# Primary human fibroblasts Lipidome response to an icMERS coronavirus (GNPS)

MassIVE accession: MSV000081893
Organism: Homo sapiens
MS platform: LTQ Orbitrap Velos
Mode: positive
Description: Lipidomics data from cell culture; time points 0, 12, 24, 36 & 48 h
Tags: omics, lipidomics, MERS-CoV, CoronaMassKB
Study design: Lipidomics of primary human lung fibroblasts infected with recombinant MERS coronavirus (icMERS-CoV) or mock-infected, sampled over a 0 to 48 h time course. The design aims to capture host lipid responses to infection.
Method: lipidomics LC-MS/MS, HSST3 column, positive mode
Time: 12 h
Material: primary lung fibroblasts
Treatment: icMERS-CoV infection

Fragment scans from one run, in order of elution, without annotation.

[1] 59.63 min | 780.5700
- 184.052 2
- 365.449 2
- 387.342 21
- 388.342 39
- 389.367 21
- 390.364 4
- 391.412 4
- 392.352 68
- 393.359 100
- 394.349 51
- 418.254 3
- 419.376 3
- 637.807 3
- 638.756 6
- 639.715 44
- 721.648 4
- 761.758 5
- 762.715 34

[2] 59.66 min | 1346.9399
- 656.802 30
- 740.876 23
- 761.786 14
- 762.873 47
- 874.727 12
- 960.985 24
- 981.940 72
- 993.245 18
- 1005.491 13
- 1088.240 17
- 1108.845 60
- 1126.293 13
- 1144.093 100
- 1145.080 29
- 1245.279 23
- 1328.524 15
- 1329.331 15
- 1330.321 16

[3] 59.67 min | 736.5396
- 125.000 3
- 184.073 100
- 185.076 23
- 186.077 10
- 225.020 1
- 236.820 1
- 273.081 1
- 294.314 26
- 295.318 31
- 296.321 5
- 383.115 1
- 439.195 2
- 495.270 6
- 496.250 3
- 551.325 14
- 588.115 1
- 607.387 8
- 628.104 1

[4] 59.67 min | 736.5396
- 184.013 40
- 185.112 7
- 186.058 2
- 283.254 1
- 294.331 20
- 297.352 2
- 392.357 1
- 448.489 2
- 589.885 2
- 607.408 8
- 663.528 100
- 664.705 3
- 676.832 1
- 692.854 1
- 701.716 4
- 717.744 2
- 718.861 5
- 719.728 4

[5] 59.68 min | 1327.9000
- 385.265 2
- 440.321 7
- 495.419 17
- 496.322 30
- 497.390 5
- 551.464 16
- 552.449 30
- 553.419 14
- 607.473 19
- 608.493 45
- 609.542 17
- 663.556 60
- 664.546 100
- 665.564 59
- 685.858 3
- 760.623 3
- 761.901 2
- 762.777 6

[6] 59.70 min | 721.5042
- 184.043 100
- 184.991 4
- 417.438 1
- 451.339 3
- 452.208 1
- 502.944 2
- 579.630 27
- 580.689 93
- 581.751 2
- 660.795 3
- 704.871 2

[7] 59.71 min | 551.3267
- 328.080 1
- 383.140 8
- 384.143 10
- 439.202 21
- 440.206 51
- 495.265 26
- 496.268 100
- 551.325 3

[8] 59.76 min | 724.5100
- 184.238 5
- 311.284 34
- 361.414 15
- 364.272 42
- 581.539 3
- 599.683 12
- 600.639 5
- 609.562 3
- 626.735 3
- 663.609 9
- 664.579 24
- 665.554 100
- 666.769 4
- 667.586 5
- 681.604 61
- 705.643 9
- 706.728 17
- 707.583 4

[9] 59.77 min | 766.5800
- 184.029 11
- 184.994 4
- 186.030 4
- 264.251 4
- 378.318 100
- 379.230 3
- 389.328 43
- 390.306 8
- 406.460 5
- 585.704 16
- 586.680 7
- 603.765 3
- 611.691 5
- 625.614 47
- 707.534 18
- 723.610 6
- 748.611 28
- 749.689 5

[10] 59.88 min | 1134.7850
- 295.335 28
- 332.338 48
- 353.362 13
- 482.688 20
- 483.357 13
- 675.573 14
- 752.895 18
- 766.856 12
- 774.758 41
- 804.069 11
- 824.872 26
- 852.725 19
- 878.807 18
- 970.842 28
- 994.144 20
- 1064.552 38
- 1117.097 100
- 1118.318 31

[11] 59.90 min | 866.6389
- 184.008 100
- 185.107 34
- 185.990 4
- 204.071 15
- 262.040 34
- 506.522 26
- 611.684 32
- 681.692 62
- 779.073 6
- 779.752 5
- 801.559 5
- 806.730 5
- 807.609 10
- 830.873 9
- 834.757 11
- 848.257 13
- 848.963 40
- 849.982 11

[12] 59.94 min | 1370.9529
- 620.660 7
- 697.477 8
- 703.722 9
- 736.593 18
- 746.930 8
- 761.872 20
- 785.613 13
- 788.806 100
- 841.065 7
- 950.787 11
- 981.459 37
- 1006.828 11
- 1104.818 23
- 1202.595 12
- 1336.093 15
- 1337.268 17
- 1340.056 20
- 1354.166 33

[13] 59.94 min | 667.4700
- 147.909 3
- 204.087 3
- 327.073 3
- 339.283 3
- 440.211 3
- 441.211 9
- 442.213 12
- 443.215 8
- 495.246 4
- 496.267 9
- 497.270 46
- 498.273 100
- 499.276 83
- 553.332 14
- 554.337 45
- 555.339 57
- 610.393 5
- 611.401 16

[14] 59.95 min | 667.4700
- 553.538 2
- 554.414 8
- 555.453 10
- 609.511 7
- 610.538 40
- 611.493 100
- 612.396 2

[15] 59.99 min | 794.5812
- 184.084 55
- 468.554 2
- 493.009 1
- 508.498 3
- 526.485 8
- 532.318 2
- 611.726 2
- 614.773 2
- 632.787 2
- 634.692 2
- 652.510 2
- 653.732 100
- 663.762 4
- 707.619 1
- 735.776 19
- 751.685 3
- 776.858 2
- 777.891 2

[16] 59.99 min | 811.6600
- 184.084 100
- 185.119 2
- 628.633 2
- 751.716 1
- 752.672 16
- 793.815 28

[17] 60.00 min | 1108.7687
- 284.157 40
- 299.320 50
- 309.379 38
- 311.164 47
- 476.239 38
- 496.347 53
- 506.351 72
- 528.444 76
- 547.746 37
- 603.666 82
- 723.783 49
- 826.605 97
- 836.879 56
- 996.530 29
- 1008.945 30
- 1010.852 49
- 1083.067 57
- 1091.232 100

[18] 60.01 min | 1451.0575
- 365.444 24
- 447.533 40
- 514.755 20
- 563.760 40
- 564.701 43
- 606.223 83
- 608.657 46
- 670.312 25
- 741.523 26
- 746.569 15
- 747.836 45
- 748.739 17
- 749.835 32
- 910.077 16
- 1280.497 17
- 1353.310 36
- 1419.565 100
- 1435.742 9

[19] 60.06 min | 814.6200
- 184.030 100
- 184.951 11
- 186.005 4
- 504.440 1
- 550.481 2
- 629.658 13
- 673.783 1
- 754.707 1
- 796.808 5

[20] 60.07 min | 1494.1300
- 605.683 71
- 606.666 100
- 607.645 54
- 746.701 45
- 747.686 69
- 748.748 35

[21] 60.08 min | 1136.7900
- 255.298 17
- 299.172 20
- 309.325 32
- 311.323 40
- 404.270 14
- 433.388 15
- 502.517 16
- 507.479 16
- 527.413 12
- 648.771 21
- 654.713 17
- 844.732 16
- 931.020 18
- 982.491 18
- 1030.911 21
- 1077.339 30
- 1119.164 100
- 1127.768 23

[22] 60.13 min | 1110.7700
- 331.231 24
- 421.338 25
- 484.405 19
- 491.762 21
- 498.552 100
- 500.468 22
- 655.933 17
- 807.716 19
- 858.782 17
- 896.694 36
- 995.044 19
- 1067.177 25
- 1075.186 34
- 1078.561 27
- 1092.347 22
- 1093.183 49
- 1093.836 38
- 1101.430 37

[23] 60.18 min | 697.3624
- 209.204 1
- 305.313 20
- 323.328 100
- 324.238 2
- 340.054 27
- 566.625 1
- 678.850 6
- 680.289 88
- 681.398 1

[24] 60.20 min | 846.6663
- 184.073 48
- 283.298 4
- 506.476 3
- 508.491 5
- 552.565 4
- 591.754 19
- 659.973 3
- 661.707 100
- 663.653 10
- 684.898 4
- 705.733 98
- 772.989 4
- 786.826 11
- 787.690 29
- 788.843 32
- 828.928 40
- 829.917 16
- 839.012 3

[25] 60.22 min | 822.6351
- 184.012 84
- 184.990 2
- 264.241 4
- 292.357 1
- 510.469 2
- 639.596 2
- 642.810 11
- 644.776 1
- 660.854 2
- 681.648 100
- 682.322 3
- 763.005 2
- 763.630 7
- 804.782 2

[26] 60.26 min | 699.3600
- 323.346 60
- 325.400 29
- 326.321 2
- 340.167 13
- 341.217 7
- 342.098 16
- 439.285 2
- 440.251 1
- 568.887 2
- 574.719 1
- 681.134 22
- 682.377 100
- 683.146 3

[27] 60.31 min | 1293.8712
- 413.339 11
- 586.955 14
- 604.830 51
- 656.838 21
- 914.064 12
- 928.787 13
- 934.018 10
- 987.043 9
- 1038.174 12
- 1049.096 12
- 1091.074 33
- 1130.088 11
- 1154.784 9
- 1182.094 9
- 1196.912 18
- 1206.515 14
- 1233.864 11
- 1276.101 100

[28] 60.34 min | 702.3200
- 184.133 1
- 266.298 2
- 311.331 2
- 313.313 3
- 324.375 1
- 339.331 27
- 364.292 100
- 365.105 6
- 390.335 15
- 392.353 13
- 570.742 2
- 584.805 6
- 641.699 2
- 642.782 1
- 645.645 2
- 683.881 9
- 684.697 29
- 685.579 5

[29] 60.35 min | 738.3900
- 361.318 14
- 378.307 86
- 400.318 9
- 482.471 11
- 551.538 6
- 558.670 20
- 560.785 4
- 576.725 8
- 597.619 10
- 607.368 4
- 613.760 3
- 663.531 90
- 664.465 11
- 665.637 17
- 695.604 100
- 719.641 9
- 720.688 29
- 721.694 7

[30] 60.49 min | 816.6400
- 184.030 100
- 185.012 24
- 186.015 9
- 432.488 3
- 505.611 1
- 551.581 1
- 552.638 2
- 631.767 4
- 633.713 1
- 636.837 2
- 675.739 2
- 685.607 10
- 756.873 1
- 757.723 10
- 773.591 8
- 798.251 1
- 798.912 6
- 799.810 1
